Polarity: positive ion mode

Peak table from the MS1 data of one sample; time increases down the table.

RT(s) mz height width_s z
1024 656.608 3.9e1 13 -
1024 525.525 3.1e1 6 -
1024 603.569 2.9e1 3 -
1024 691.693 2.2e1 6 -
1024 597.627 2.2e1 5 -
1024 393.308 2.1e1 4 -
1024 490.432 1.4e1 5 -
1024 136.029 1.4e1 5 -
1024 481.443 9.1e0 5 -
1025 567.563 4.8e1 8 -
1025 638.667 4.4e1 4 1
1025 536.511 4.3e1 3 -
1025 633.608 4.1e1 6 -
1025 628.574 4.1e1 5 -
1025 443.343 3.9e1 3 -
1025 635.635 3.9e1 3 -
1025 522.511 3.3e1 7 -
1025 570.482 3.2e1 12 -
1025 659.621 3.0e1 6 -
1025 702.703 2.9e1 7 -
1025 129.988 1.9e1 5 -
1025 391.289 3.8e1 8 -
1025 706.708 3.4e1 7 -
1025 704.699 3.3e1 6 -
1025 401.291 3.2e1 6 -
1025 371.288 3.0e1 11 -
1025 484.482 2.3e1 4 -
1025 486.512 9.1e0 3 -
1026 579.570 4.9e1 18 -
1026 617.586 3.6e1 6 -
1026 510.505 3.3e1 5 -
1026 629.581 3.3e1 6 -
1026 537.518 3.3e1 7 -
1026 712.646 3.1e1 6 -
1026 368.388 3.0e1 4 -
1026 529.431 2.3e1 3 -
1026 556.462 1.8e1 5 -
1026 509.478 1.7e1 4 -
1026 136.023 1.6e1 3 -
1026 408.365 1.5e1 4 -
1026 466.422 1.2e1 5 -
1026 386.309 1.0e1 7 -
1026 554.569 4.7e1 16 -
1026 593.587 4.7e1 13 -
1026 690.685 4.4e1 6 -
1026 672.643 4.2e1 8 -
1026 617.577 4.1e1 7 -
1026 631.593 4.1e1 3 -
1026 716.698 3.2e1 6 -
1026 512.526 2.7e1 5 -
1026 708.729 2.3e1 4 -
1026 720.723 2.0e1 5 -
1027 551.538 4.7e1 4 -
1027 614.557 4.6e1 3 -
1027 573.501 3.8e1 7 -
1027 532.470 3.0e1 4 -
1027 521.488 2.9e1 10 -
1027 557.471 2.7e1 5 -
1027 265.976 2.5e1 8 -
1027 583.497 1.9e1 18 -
1027 484.382 1.6e1 4 -
1027 754.699 1.5e1 5 -
1027 111.019 1.4e1 7 -
1027 335.286 1.2e1 4 -
1027 505.439 1.0e1 5 -
1027 688.682 4.6e1 3 -
1027 642.604 3.9e1 9 -
1027 659.635 3.1e1 4 -
1027 520.496 2.8e1 3 -
1027 625.653 2.7e1 5 -
1027 583.592 2.7e1 6 -
1027 698.665 2.5e1 11 -
1028 619.600 4.4e1 9 -
1028 586.537 3.5e1 7 -
1028 730.717 2.9e1 6 -
1028 555.573 2.5e1 8 -
1028 500.524 1.7e1 4 -
1028 226.956 1.4e1 3 -
1028 477.420 1.1e1 6 -
1028 522.504 4.5e1 8 -
1028 561.511 3.5e1 4 -
1028 655.603 3.0e1 5 -
1028 613.555 2.6e1 4 -
1028 452.414 1.8e1 6 -
1028 261.138 1.7e1 11 -
1028 457.361 1.3e1 4 -
1028 331.217 1.3e1 10 -
1029 643.594 3.6e1 5 -
1029 631.601 3.3e1 3 -
1029 313.240 3.2e1 8 -
1029 539.547 2.8e1 5 -
1029 411.353 1.2e1 5 -
1029 588.548 4.8e1 13 -
1029 628.581 4.1e1 4 -
1029 1348.901 2.7e1 3 -
1029 754.751 1.5e1 5 -
1029 331.211 1.5e1 6 -
1029 442.307 1.3e1 4 -
1029 136.028 1.1e1 5 -
1029 408.374 1.0e1 5 -
